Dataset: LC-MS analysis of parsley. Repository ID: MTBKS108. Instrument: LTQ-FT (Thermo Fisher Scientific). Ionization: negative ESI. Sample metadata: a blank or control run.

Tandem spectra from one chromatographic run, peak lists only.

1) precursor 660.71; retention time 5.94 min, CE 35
<peaks>
(641.77 0.221)
(637.26 0.040)
(624.55 0.055)
(614.89 0.032)
(571.81 0.039)
(570.66 0.156)
(527.96 0.028)
(517.28 0.111)
(508.70 0.048)
(352.94 1.000)
(262.81 0.103)
</peaks>

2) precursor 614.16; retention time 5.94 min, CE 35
<peaks>
(586.79 0.702)
(570.05 0.450)
(540.33 0.748)
(533.70 0.922)
(527.05 0.887)
(525.73 0.660)
(523.94 1.000)
(479.74 0.449)
(467.90 0.711)
</peaks>

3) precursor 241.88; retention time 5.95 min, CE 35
<peaks>
(226.83 0.033)
(224.06 0.036)
(213.83 0.030)
(197.93 1.000)
(196.72 0.017)
(195.90 0.262)
(184.19 0.013)
(181.90 0.042)
(181.20 0.014)
(166.95 0.062)
(153.81 0.137)
(133.90 0.015)
(89.89 0.016)
</peaks>

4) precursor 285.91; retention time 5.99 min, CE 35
<peaks>
(285.87 0.024)
(268.02 0.020)
(242.06 0.018)
(239.95 1.000)
</peaks>

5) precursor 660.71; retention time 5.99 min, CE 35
<peaks>
(616.69 0.025)
(616.01 0.174)
(614.59 0.323)
(570.89 0.345)
(523.48 0.087)
(352.93 1.000)
(262.79 0.158)
(218.95 0.062)
</peaks>

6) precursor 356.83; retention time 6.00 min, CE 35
<peaks>
(339.02 0.064)
(333.40 0.031)
(312.91 0.503)
(311.09 0.263)
(310.42 0.066)
(294.92 1.000)
(282.84 0.019)
(226.17 0.042)
(143.78 0.013)
</peaks>

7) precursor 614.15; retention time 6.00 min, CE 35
<peaks>
(596.58 0.556)
(591.26 0.150)
(570.27 0.501)
(567.70 0.213)
(552.54 0.202)
(540.82 0.072)
(523.60 1.000)
(481.84 0.080)
(469.86 0.526)
(468.62 0.109)
(341.26 0.278)
</peaks>

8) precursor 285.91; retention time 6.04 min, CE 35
<peaks>
(285.63 0.013)
(257.94 0.015)
(241.88 0.061)
(239.99 1.000)
(223.12 0.011)
</peaks>

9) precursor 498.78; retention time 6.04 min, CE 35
<peaks>
(498.76 0.090)
(489.40 0.402)
(482.70 0.042)
(454.53 0.171)
(452.87 0.264)
(422.09 0.109)
(410.66 0.090)
(408.92 0.122)
(355.09 0.121)
(353.02 1.000)
(352.17 0.198)
(350.57 0.124)
(308.05 0.165)
(190.86 0.368)
</peaks>

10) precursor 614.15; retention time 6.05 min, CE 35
<peaks>
(586.46 0.359)
(569.44 0.183)
(567.70 0.542)
(541.02 0.242)
(523.80 1.000)
(490.62 0.275)
(470.01 0.116)
(452.94 0.610)
(306.16 0.542)
</peaks>

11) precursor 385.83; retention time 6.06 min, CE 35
<peaks>
(367.97 0.101)
(358.32 0.025)
(343.02 0.030)
(341.38 0.082)
(339.96 1.000)
(339.30 0.195)
(317.81 0.025)
(315.94 0.014)
(301.93 0.020)
(241.83 0.016)
(239.97 0.030)
(130.08 0.010)
</peaks>

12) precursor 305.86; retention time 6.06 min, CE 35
<peaks>
(287.99 0.152)
(277.77 0.054)
(261.88 1.000)
(261.26 0.125)
(260.15 0.153)
(258.88 0.054)
(235.86 0.051)
(220.19 0.020)
(218.05 0.028)
(215.86 0.030)
(160.02 0.040)
</peaks>
